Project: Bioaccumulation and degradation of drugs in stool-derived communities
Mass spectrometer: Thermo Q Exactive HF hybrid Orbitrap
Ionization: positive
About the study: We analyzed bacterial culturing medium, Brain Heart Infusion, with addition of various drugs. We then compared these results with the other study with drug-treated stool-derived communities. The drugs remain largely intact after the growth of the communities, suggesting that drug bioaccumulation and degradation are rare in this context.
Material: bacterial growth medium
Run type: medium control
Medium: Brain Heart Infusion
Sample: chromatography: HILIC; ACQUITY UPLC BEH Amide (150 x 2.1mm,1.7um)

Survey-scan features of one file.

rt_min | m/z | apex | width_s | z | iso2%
3.32 | 180.9898 | 4.7e5 | 40 | - | -
3.33 | 90.0917 | 1.4e6 | 5 | 1 | -
3.33 | 118.0653 | 1.6e6 | 3 | - | -
3.33 | 193.9301 | 2.7e5 | 34 | - | -
3.34 | 113.9639 | 9.2e5 | 17 | - | -
3.35 | 128.9509 | 1.7e5 | 20 | - | -
3.35 | 90.0917 | 1.3e6 | 3 | - | -
3.36 | 95.0495 | 5.4e5 | 25 | - | -
3.36 | 139.9633 | 2.2e5 | 28 | - | -
3.36 | 214.0801 | 2.1e5 | 3 | - | -
3.36 | 77.0395 | 2.0e5 | 11 | - | -
3.37 | 118.0653 | 1.7e6 | 25 | - | -
3.37 | 236.0718 | 1.7e5 | 18 | - | -
3.37 | 214.1015 | 2.8e5 | 8 | - | -
3.38 | 214.1485 | 1.7e5 | 12 | - | -
3.39 | 152.1281 | 1.9e5 | 30 | - | -
3.40 | 60.0449 | 1.4e6 | 31 | - | -
3.40 | 169.9774 | 2.1e5 | 29 | - | -
3.41 | 90.0917 | 1.3e6 | 2 | - | -
3.42 | 242.9826 | 5.8e5 | 17 | - | -
3.43 | 154.9903 | 4.6e5 | 38 | - | -
3.43 | 138.9954 | 4.5e5 | 40 | - | -
3.43 | 183.9891 | 3.3e5 | 38 | - | -
3.44 | 214.0775 | 3.0e5 | 37 | - | -
3.44 | 98.5124 | 2.0e5 | 21 | - | -
3.45 | 90.0917 | 1.2e6 | 6 | - | -
3.55 | 102.1280 | 9.4e5 | 2 | - | -
3.56 | 214.1007 | 1.9e5 | 6 | - | -
3.58 | 60.0449 | 1.5e6 | 3 | - | -
3.62 | 537.5357 | 3.9e5 | 9 | 1 | -
3.63 | 102.1280 | 1.2e6 | 5 | - | -
3.65 | 680.4806 | 2.5e5 | 6 | - | -
3.67 | 565.5668 | 3.8e5 | 10 | - | -
3.69 | 60.0449 | 1.6e6 | 7 | - | -
3.76 | 166.0975 | 4.7e5 | 16 | - | -
3.76 | 207.1240 | 2.6e5 | 14 | - | -
3.77 | 64.0163 | 2.8e5 | 39 | - | -
3.77 | 116.1436 | 1.8e5 | 19 | - | -
3.77 | 102.1280 | 1.3e6 | 9 | - | -
